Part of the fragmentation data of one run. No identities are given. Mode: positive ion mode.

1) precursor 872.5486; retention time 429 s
**Abundant [>25%]** 791.4932, 872.5469
**Less abundant [5-25%]** 123.0417, 181.0844, 195.0980, 209.0822, 295.1487, 372.1789, 619.4184, 792.5842, 812.5219, 813.5549, 814.5693
**Low abundance [<5%]** 311.1464

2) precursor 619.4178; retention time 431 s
**Abundant [>25%]** 619.4189
**Less abundant [5-25%]** 329.1575, 540.0056, 565.3717, 617.4057
**Low abundance [<5%]** 123.0426, 137.0573, 181.0837, 209.0776, 255.1174, 293.1365, 313.1617, 563.3478, 617.4822

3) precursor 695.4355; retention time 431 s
**Abundant [>25%]** 123.0434, 179.0671, 197.0769, 237.1090, 241.0848, 251.0874, 269.0818, 320.1497, 343.1570, 693.4774
**Less abundant [5-25%]** 209.0802, 267.1244, 295.1504, 640.4476

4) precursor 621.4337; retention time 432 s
**Abundant [>25%]** 619.4193, 621.4335
**Low abundance [<5%]** 123.0414, 137.0573, 181.0829, 197.0823, 209.0788, 223.0972, 237.1088, 323.1509, 329.1588, 565.3679, 618.4679, 618.5224

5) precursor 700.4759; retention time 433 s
**Abundant [>25%]** 700.4761
**Less abundant [5-25%]** 123.0423, 137.0576, 195.1004, 197.0811, 209.0786, 253.1045, 255.1231, 320.1496, 329.1581, 528.3312, 588.3528, 640.4492, 641.4628

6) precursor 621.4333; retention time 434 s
**Abundant [>25%]** 621.4342
**Less abundant [5-25%]** 619.4203
**Low abundance [<5%]** 123.0419, 197.0774, 209.0804, 237.1125, 251.1247, 313.1604, 323.1438, 329.1581, 540.0098, 563.3575, 565.3724, 566.3681

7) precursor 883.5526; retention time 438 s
**Abundant [>25%]** 883.5532
**Less abundant [5-25%]** 881.5394
**Low abundance [<5%]** 123.0436, 137.0576, 195.0986, 197.0804, 209.0820, 221.1155, 253.1051, 283.1161, 827.4943, 828.4888, 880.6251, 881.6348

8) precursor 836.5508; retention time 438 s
**Abundant [>25%]** 836.5514
**Less abundant [5-25%]** 512.2609, 586.3373, 688.4053, 689.4092, 734.4825, 762.4744
**Low abundance [<5%]** 484.2714, 486.2844, 558.3423, 587.3386, 660.4080, 690.4139, 735.4869

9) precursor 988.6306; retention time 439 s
**Abundant [>25%]** 986.6151, 988.6318
**Low abundance [<5%]** 930.5580, 932.5621

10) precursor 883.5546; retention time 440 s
**Abundant [>25%]** 883.5530
**Less abundant [5-25%]** 881.5396
**Low abundance [<5%]** 123.0421, 209.0795, 211.0932, 251.1279, 357.1630, 385.1688, 421.1170, 459.2381, 487.2297, 561.3065, 827.4891, 881.6355

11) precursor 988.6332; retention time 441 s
**Abundant [>25%]** 988.6334
**Less abundant [5-25%]** 986.6202
**Low abundance [<5%]** 137.0577, 181.0851, 195.1006, 237.1093, 253.1035, 255.1193, 403.1902, 425.2132, 541.3139, 932.5777, 933.5791, 985.6353

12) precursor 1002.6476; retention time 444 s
**Abundant [>25%]** 1000.6335, 1002.6479

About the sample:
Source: Acremonium psammosporum
Acquired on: impact HD
Preparation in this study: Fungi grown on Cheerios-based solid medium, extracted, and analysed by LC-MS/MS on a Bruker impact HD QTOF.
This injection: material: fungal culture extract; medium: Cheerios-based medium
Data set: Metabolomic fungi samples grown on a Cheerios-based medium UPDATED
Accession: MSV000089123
